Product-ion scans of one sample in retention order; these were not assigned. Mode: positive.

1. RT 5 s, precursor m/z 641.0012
main peaks (over 15%) | 165.9451 / 188.9611 / 289.9845 / 297.9849 / 337.0198 / 338.9643 / 343.4225 / 348.8822 / 358.8564 / 427.8081 / 437.1687 / 447.1392 / 479.9916 / 495.1104 / 520.3521 / 602.0214 / 603.0200 / 622.0366

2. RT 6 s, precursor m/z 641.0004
main peaks (over 15%) | 125.9926 / 169.9540 / 227.9660 / 240.9300 / 248.9810 / 267.8291 / 330.7495 / 437.9754 / 484.3046 / 492.3092 / 504.0105 / 517.9918 / 529.7684 / 562.0139 / 602.0205 / 603.0280 / 622.0278 / 641.0031

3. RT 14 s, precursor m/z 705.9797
other peaks (up to 15%) | 250.9511 / 455.9811 / 499.9852 / 517.9942 / 520.0002 / 539.9994 / 562.0078 / 603.0288 / 622.0169 / 669.9924 / 680.0237 / 691.0056 / 692.0007
main peaks (over 15%) | 582.0198 / 602.0208 / 688.0057 / 689.9995 / 705.9811

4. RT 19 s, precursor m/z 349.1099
other peaks (up to 15%) | 84.0482 / 98.9714 / 116.0667 / 127.0816 / 148.0586 / 156.0075 / 166.0525 / 168.0620 / 172.1056 / 184.0143 / 185.9856 / 237.0309 / 260.9820 / 288.9829 / 296.0897 / 309.0576 / 347.0903
main peaks (over 15%) | 349.1107

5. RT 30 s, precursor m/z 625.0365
other peaks (up to 15%) | 393.9698 / 475.9935 / 477.9880 / 540.0052 / 541.0067 / 558.0151
main peaks (over 15%) | 622.0284 / 623.0307

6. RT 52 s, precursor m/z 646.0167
other peaks (up to 15%) | 120.0741 / 145.0618 / 258.0389 / 265.9486 / 317.8611 / 380.8971 / 386.8882 / 394.0737 / 402.0704 / 512.2567 / 536.7883 / 545.3298 / 549.9265 / 560.2878 / 569.6777 / 581.9095 / 646.0187
main peaks (over 15%) | 644.0112

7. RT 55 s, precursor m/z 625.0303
other peaks (up to 15%) | 393.9702 / 477.9886 / 540.0047 / 558.0151
main peaks (over 15%) | 622.0284 / 623.0309

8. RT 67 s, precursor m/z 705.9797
other peaks (up to 15%) | 186.9603 / 328.9151 / 473.9472 / 477.9876 / 515.6863 / 533.7337 / 565.6697 / 584.7517 / 603.0185 / 658.0030 / 688.0011
main peaks (over 15%) | 372.0630 / 562.0252 / 602.0226 / 622.0319 / 644.0088 / 685.9768 / 705.9772

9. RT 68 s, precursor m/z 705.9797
other peaks (up to 15%) | 84.9602 / 415.9778 / 478.4463 / 480.0305 / 481.9665 / 488.4127 / 499.7967 / 515.8173 / 543.6454 / 623.0274 / 657.9950
main peaks (over 15%) | 520.0071 / 562.0067 / 602.0228 / 603.0202 / 603.0603 / 644.0065 / 705.9789

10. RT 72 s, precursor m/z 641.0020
other peaks (up to 15%) | 409.9016 / 500.6060 / 512.8186 / 540.7058 / 562.0051 / 587.7314 / 597.9697 / 618.9736
main peaks (over 15%) | 332.9369 / 364.0003 / 371.9672 / 397.9665 / 455.9917 / 518.0035 / 582.0069 / 602.0211 / 603.0264 / 622.0298

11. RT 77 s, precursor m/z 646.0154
other peaks (up to 15%) | 311.0179 / 332.9585 / 350.3911 / 357.0618 / 397.0467 / 454.3310 / 460.9062 / 473.0732 / 473.2591 / 480.0477 / 498.9302 / 511.8962 / 514.8648 / 539.8506 / 539.9662 / 571.8287 / 602.0210
main peaks (over 15%) | 644.0090

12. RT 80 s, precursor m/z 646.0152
other peaks (up to 15%) | 215.0222 / 239.0603 / 263.1964 / 274.0204 / 406.9480 / 424.8439 / 432.8186 / 462.5126 / 464.3358 / 471.7467 / 495.1539 / 521.4860 / 528.7618 / 528.9493 / 584.1701 / 622.8277 / 646.0224
main peaks (over 15%) | 644.0068

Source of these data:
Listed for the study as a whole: Homo sapiens, Rattus norvegicus
Instrument: maXis
Preparation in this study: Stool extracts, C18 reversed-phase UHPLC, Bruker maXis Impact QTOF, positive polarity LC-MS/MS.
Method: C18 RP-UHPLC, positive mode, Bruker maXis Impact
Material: stool
Title: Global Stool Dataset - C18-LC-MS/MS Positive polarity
